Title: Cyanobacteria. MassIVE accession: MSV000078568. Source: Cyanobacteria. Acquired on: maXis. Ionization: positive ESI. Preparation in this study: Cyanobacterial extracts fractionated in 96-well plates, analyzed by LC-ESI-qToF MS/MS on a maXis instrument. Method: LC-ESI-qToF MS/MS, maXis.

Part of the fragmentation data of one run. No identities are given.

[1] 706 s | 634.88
33-100% at m/z 226.95 / 362.93 / 430.91.
8-33% at m/z 158.96 / 227.96 / 265.96 / 294.94 / 498.90 / 566.90 / 569.31 / 631.65.
0-8% at m/z 357.23 / 364.93 / 429.37 / 430.99 / 431.92 / 631.46 / 632.55.

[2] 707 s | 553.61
33-100% at m/z 508.55 / 509.55 / 551.35.
8-33% at m/z 254.28 / 266.29 / 464.52 / 510.55 / 514.55 / 550.59 / 550.63 / 551.46 / 551.62 / 551.83 / 553.35 / 553.46 / 553.61 / 553.87 / 553.91.

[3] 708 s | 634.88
33-100% at m/z 158.96 / 226.95 / 362.92 / 430.91.
8-33% at m/z 82.25 / 109.10 / 227.96 / 231.10 / 305.00 / 339.17 / 377.17 / 457.39 / 631.57 / 631.65 / 632.14 / 632.36 / 632.65 / 634.54.

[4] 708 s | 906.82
33-100% at m/z 226.95.
8-33% at m/z 211.10 / 244.09 / 362.93 / 430.92 / 452.36 / 498.90 / 566.89 / 634.89 / 635.88 / 702.87 / 770.86 / 837.53 / 837.61 / 903.57 / 904.56 / 906.52 / 906.57.

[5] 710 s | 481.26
33-100% at m/z 481.26.
8-33% at m/z 414.27 / 441.30 / 481.55.
0-8% at m/z 149.10 / 158.96 / 242.25 / 245.06 / 258.27 / 280.09 / 289.18 / 340.29 / 395.14 / 411.22 / 411.73 / 469.36 / 478.30 / 479.25.

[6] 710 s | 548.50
33-100% at m/z 548.50.
8-33% at m/z 102.07 / 184.89 / 209.11 / 215.09 / 226.95 / 271.15 / 282.31 / 293.22 / 465.25 / 481.26 / 482.26 / 503.26 / 508.55 / 545.49 / 546.48 / 546.86 / 548.36.

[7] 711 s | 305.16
33-100% at m/z 305.16.
8-33% at m/z 303.14.
0-8% at m/z 56.22 / 99.36 / 173.10 / 185.60 / 225.10 / 248.14 / 249.12 / 257.31 / 305.29 / 305.32.

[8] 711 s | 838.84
33-100% at m/z 226.95.
8-33% at m/z 158.97 / 362.93 / 430.92 / 566.89 / 634.87 / 702.86 / 703.86 / 771.49.
0-8% at m/z 217.11 / 227.95 / 449.15 / 498.90 / 510.33 / 583.26 / 629.60 / 772.52 / 834.83.

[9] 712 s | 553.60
33-100% at m/z 508.55 / 509.55 / 551.36.
8-33% at m/z 510.55 / 550.62 / 553.37 / 553.88.
0-8% at m/z 68.11 / 151.04 / 170.09 / 199.09 / 226.25 / 253.28 / 254.28 / 258.28 / 259.07 / 415.25 / 492.57.

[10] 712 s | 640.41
33-100% at m/z 640.41.
8-33% at m/z 136.11 / 155.14 / 199.13 / 218.92 / 281.24 / 311.30 / 392.28 / 395.34 / 430.92 / 437.20 / 497.28 / 569.32 / 637.41 / 637.53 / 637.99 / 638.56 / 640.59.

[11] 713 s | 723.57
33-100% at m/z 226.95 / 685.44 / 723.57.
8-33% at m/z 242.94 / 245.12 / 252.88 / 301.22 / 352.85 / 362.93 / 430.91 / 562.51 / 681.79 / 686.44 / 687.98 / 719.81 / 721.46 / 721.99 / 723.44.

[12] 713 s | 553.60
33-100% at m/z 508.55 / 509.55 / 551.36.
8-33% at m/z 216.94 / 226.95 / 254.28 / 256.27 / 265.96 / 465.52 / 510.57 / 520.58 / 550.63 / 551.63 / 553.61.
0-8% at m/z 418.94 / 492.54 / 550.55 / 551.51.

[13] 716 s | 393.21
33-100% at m/z 393.21.
8-33% at m/z 158.96 / 226.95.
0-8% at m/z 107.01 / 122.81 / 123.21 / 130.00 / 201.99 / 242.94 / 265.14 / 329.09 / 349.18 / 355.93 / 362.92 / 367.77 / 369.36 / 391.20 / 391.28.

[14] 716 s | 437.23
33-100% at m/z 437.24.
8-33% at m/z 144.99 / 243.29 / 255.07 / 257.19 / 273.05 / 350.19 / 371.15 / 413.45 / 434.28 / 434.40 / 435.21.
0-8% at m/z 226.95 / 320.86 / 331.80 / 372.16 / 435.31 / 435.35.

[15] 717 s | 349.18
33-100% at m/z 349.18.
8-33% at m/z 226.95.
0-8% at m/z 86.45 / 115.46 / 147.00 / 156.14 / 158.96 / 188.60 / 194.09 / 205.07 / 236.91 / 261.77 / 283.16 / 334.94 / 344.05 / 345.11 / 347.17 / 347.43.

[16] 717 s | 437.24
33-100% at m/z 437.24.
8-33% at m/z 371.16 / 406.22.
0-8% at m/z 137.10 / 149.03 / 197.97 / 243.08 / 252.88 / 266.07 / 277.21 / 320.86 / 321.15 / 367.22 / 386.10 / 434.29 / 435.21 / 435.42 / 436.87.

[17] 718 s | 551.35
33-100% at m/z 508.54 / 509.55 / 551.35.
8-33% at m/z 53.33 / 142.06 / 226.25 / 467.25 / 475.94 / 481.26 / 482.53 / 493.54 / 548.60 / 549.36 / 551.25.
0-8% at m/z 255.30 / 438.79 / 457.41 / 510.55.

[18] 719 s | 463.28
33-100% at m/z 158.96 / 463.30.
8-33% at m/z 195.12 / 226.95 / 227.96 / 242.28 / 242.93 / 256.25 / 258.13 / 266.97 / 284.28 / 294.16 / 329.16 / 389.24 / 417.21 / 421.35 / 460.80 / 461.23.

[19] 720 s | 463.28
33-100% at m/z 463.29.
8-33% at m/z 57.46 / 158.96 / 178.99 / 226.95 / 228.95 / 231.08 / 268.31 / 289.12 / 328.00 / 393.24 / 440.41 / 460.80 / 461.17 / 461.29 / 463.08 / 463.23 / 463.67.

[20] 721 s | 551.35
33-100% at m/z 508.55 / 509.55 / 551.35.
8-33% at m/z 117.39 / 199.09 / 209.05 / 252.28 / 256.27 / 269.29 / 282.31 / 283.32 / 324.24 / 332.62 / 481.26 / 510.54 / 548.84 / 551.58 / 551.63.

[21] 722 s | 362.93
33-100% at m/z 158.96 / 226.95.
8-33% at m/z 361.15 / 363.16.
0-8% at m/z 60.90 / 90.72 / 124.77 / 129.99 / 134.50 / 158.02 / 159.97 / 160.97 / 162.05 / 223.15 / 227.06 / 227.95 / 360.13 / 362.70.

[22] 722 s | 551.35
33-100% at m/z 508.54 / 509.55 / 551.36.
8-33% at m/z 199.10 / 226.95 / 254.28 / 255.29 / 262.90 / 282.32 / 322.93 / 385.18 / 407.35 / 421.92 / 464.52 / 481.26 / 492.55 / 548.36 / 551.64.

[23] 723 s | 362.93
33-100% at m/z 158.96 / 226.95.
8-33% at m/z 361.15 / 362.69 / 363.16.
0-8% at m/z 90.97 / 129.99 / 151.07 / 156.99 / 190.97 / 227.07 / 227.95 / 239.14 / 262.14 / 294.93 / 319.22 / 363.11 / 363.20.

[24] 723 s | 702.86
33-100% at m/z 226.95 / 430.91.
8-33% at m/z 158.96 / 159.97 / 303.06 / 362.93 / 498.90 / 499.89 / 500.95 / 566.89 / 567.87 / 569.31 / 699.98 / 702.53 / 702.59.
0-8% at m/z 89.99 / 265.96 / 272.08.

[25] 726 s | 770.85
33-100% at m/z 158.96 / 226.95 / 566.89.
8-33% at m/z 362.93 / 401.94 / 430.91 / 498.90 / 702.86.
0-8% at m/z 129.86 / 172.11 / 190.09 / 257.09 / 350.16 / 582.94 / 691.47 / 701.41 / 768.56 / 770.85.

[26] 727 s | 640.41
33-100% at m/z 640.41.
8-33% at m/z 88.66 / 158.96 / 203.11 / 212.10 / 226.95 / 234.90 / 283.25 / 284.81 / 293.62 / 301.16 / 362.93 / 371.17 / 375.21 / 401.94 / 569.32 / 623.67 / 638.51.

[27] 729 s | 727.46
33-100% at m/z 727.46.
8-33% at m/z 158.97 / 215.05 / 226.95 / 456.84 / 494.88 / 657.35 / 685.44 / 686.44 / 723.57 / 724.58 / 725.41 / 725.55 / 727.58 / 727.78.
0-8% at m/z 165.01 / 530.86 / 555.33.

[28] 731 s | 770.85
33-100% at m/z 226.95 / 498.90 / 566.89.
8-33% at m/z 153.05 / 158.97 / 332.00 / 362.93 / 430.92 / 431.91 / 494.56 / 567.89 / 634.87 / 637.60 / 702.87 / 767.56 / 770.48 / 770.63 / 770.84.

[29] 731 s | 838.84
33-100% at m/z 226.95.
8-33% at m/z 158.96 / 294.94 / 362.93 / 430.91 / 498.91 / 566.89 / 634.88 / 702.86 / 765.22 / 771.48 / 771.85.
0-8% at m/z 84.87 / 265.96 / 573.12 / 635.43 / 688.45 / 705.87.

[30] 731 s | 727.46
33-100% at m/z 727.46.
8-33% at m/z 219.01 / 226.95 / 266.96 / 453.89 / 529.82 / 560.40 / 589.48 / 590.49 / 607.97 / 685.44 / 686.44 / 723.58 / 724.61 / 725.45 / 727.61.
0-8% at m/z 252.87 / 322.95.
